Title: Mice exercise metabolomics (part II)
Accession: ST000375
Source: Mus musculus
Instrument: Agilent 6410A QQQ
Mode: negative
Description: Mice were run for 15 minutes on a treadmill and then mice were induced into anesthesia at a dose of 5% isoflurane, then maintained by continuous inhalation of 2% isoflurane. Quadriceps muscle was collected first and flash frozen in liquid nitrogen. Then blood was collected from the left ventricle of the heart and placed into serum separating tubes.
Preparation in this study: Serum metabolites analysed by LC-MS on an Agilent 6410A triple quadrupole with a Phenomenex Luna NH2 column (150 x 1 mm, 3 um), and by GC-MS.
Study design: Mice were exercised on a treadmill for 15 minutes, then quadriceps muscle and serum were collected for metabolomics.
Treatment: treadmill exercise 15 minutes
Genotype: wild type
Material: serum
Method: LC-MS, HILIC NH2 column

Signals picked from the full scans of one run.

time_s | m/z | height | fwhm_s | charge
1972 | 199.173 | 1.1e3 | 64 | -
1973 | 197.809 | 1.6e3 | 7 | -
1973 | 174.955 | 1.1e3 | 10 | -
1974 | 171.141 | 1.8e3 | 44 | -
1975 | 235.184 | 9.3e2 | 12 | -
1976 | 248.046 | 2.0e3 | 34 | -
1976 | 230.988 | 9.8e2 | 15 | -
1978 | 330.081 | 8.6e2 | 11 | -
1979 | 257.928 | 8.1e2 | 30 | -
1980 | 195.815 | 1.5e3 | 6 | -
1980 | 329.097 | 9.8e2 | 46 | -
1980 | 241.220 | 8.4e2 | 6 | -
1981 | 208.074 | 2.4e3 | 44 | -
1981 | 227.204 | 1.2e3 | 34 | -
1982 | 272.885 | 1.0e3 | 71 | -
1983 | 274.054 | 1.8e3 | 65 | -
1984 | 241.218 | 8.3e2 | 13 | -
1986 | 177.045 | 1.0e3 | 9 | -
1987 | 314.906 | 8.2e2 | 9 | -
1990 | 230.988 | 1.0e3 | 36 | -
1990 | 141.018 | 9.7e2 | 20 | -
1991 | 271.159 | 8.7e2 | 20 | -
1992 | 143.110 | 1.9e3 | 76 | -
1992 | 336.902 | 1.2e3 | 20 | -
1993 | 171.141 | 2.2e3 | 113 | -
1993 | 209.937 | 1.4e3 | 56 | -
1994 | 174.958 | 9.7e2 | 39 | -
1994 | 257.926 | 9.3e2 | 8 | -
1995 | 256.239 | 1.4e3 | 58 | -
1997 | 195.813 | 1.6e3 | 35 | -
1998 | 314.909 | 8.9e2 | 52 | -
1998 | 330.981 | 8.3e2 | 7 | -
1999 | 329.096 | 9.9e2 | 60 | -
2000 | 136.894 | 8.2e2 | 39 | -
2002 | 130.995 | 1.1e3 | 6 | -
2002 | 129.094 | 9.8e2 | 69 | -
2004 | 271.163 | 9.0e2 | 8 | -
2004 | 180.995 | 8.5e2 | 37 | -
2005 | 234.010 | 8.8e2 | 7 | -
2007 | 233.000 | 1.0e3 | 7 | -
2007 | 287.912 | 1.0e3 | 8 | -
2008 | 274.057 | 1.6e3 | 8 | -
2009 | 233.926 | 1.5e3 | 61 | -
2009 | 227.203 | 1.2e3 | 14 | -
2009 | 235.181 | 9.5e2 | 9 | -
2011 | 193.057 | 2.2e3 | 90 | -
2011 | 280.991 | 8.8e2 | 33 | -
2013 | 115.078 | 1.4e3 | 36 | -
2013 | 241.221 | 9.8e2 | 21 | -
2013 | 271.087 | 9.4e2 | 27 | -
2014 | 327.020 | 9.5e2 | 33 | -
2014 | 316.065 | 8.1e2 | 83 | -
2015 | 121.032 | 9.6e2 | 49 | -
2016 | 958.979 | 1.3e3 | 5 | -
2016 | 725.495 | 8.1e2 | 88 | -
2018 | 194.912 | 1.6e3 | 12 | -
2018 | 339.038 | 1.6e3 | 91 | -
2018 | 209.070 | 1.0e3 | 47 | -
2021 | 208.074 | 2.1e3 | 31 | -
2024 | 199.808 | 1.1e3 | 37 | -
2025 | 174.956 | 1.0e3 | 24 | -
2025 | 326.028 | 9.0e2 | 10 | -
2026 | 209.934 | 1.4e3 | 12 | -
2028 | 177.046 | 1.1e3 | 27 | -
2028 | 162.842 | 9.2e2 | 19 | -
2029 | 288.912 | 2.6e3 | 59 | -
2029 | 336.900 | 1.2e3 | 50 | -
2029 | 235.183 | 1.1e3 | 60 | -
2030 | 271.159 | 9.4e2 | 11 | -
2030 | 265.150 | 8.7e2 | 72 | -
2030 | 141.019 | 8.3e2 | 11 | -
2033 | 272.884 | 9.1e2 | 15 | -
2034 | 209.936 | 1.3e3 | 17 | -
2034 | 230.988 | 1.0e3 | 49 | -
2036 | 250.041 | 8.1e2 | 29 | -
2037 | 199.806 | 9.4e2 | 9 | -
2039 | 177.041 | 1.1e3 | 13 | -
2039 | 234.923 | 1.1e3 | 14 | -
2040 | 330.921 | 1.6e3 | 121 | -
2040 | 209.069 | 1.1e3 | 25 | -
2040 | 211.067 | 8.6e2 | 36 | -
2041 | 326.030 | 8.7e2 | 24 | -
2043 | 325.022 | 1.9e3 | 65 | -
2044 | 339.035 | 1.5e3 | 25 | -
2045 | 177.045 | 1.1e3 | 24 | -
2045 | 180.995 | 8.7e2 | 7 | -
2045 | 271.087 | 8.5e2 | 22 | -
2045 | 284.270 | 8.2e2 | 26 | -
2046 | 256.238 | 1.5e3 | 46 | -
2046 | 173.960 | 8.5e2 | 61 | -
2047 | 234.927 | 1.2e3 | 8 | -
2050 | 330.978 | 8.1e2 | 9 | -
2052 | 336.896 | 1.1e3 | 8 | -
2052 | 235.186 | 1.0e3 | 12 | -
2052 | 314.907 | 8.8e2 | 19 | -
2053 | 364.891 | 8.5e2 | 37 | -
2054 | 208.072 | 1.8e3 | 22 | -
2054 | 274.054 | 1.7e3 | 41 | -
2055 | 180.992 | 9.3e2 | 24 | -
2057 | 330.085 | 9.8e2 | 26 | -
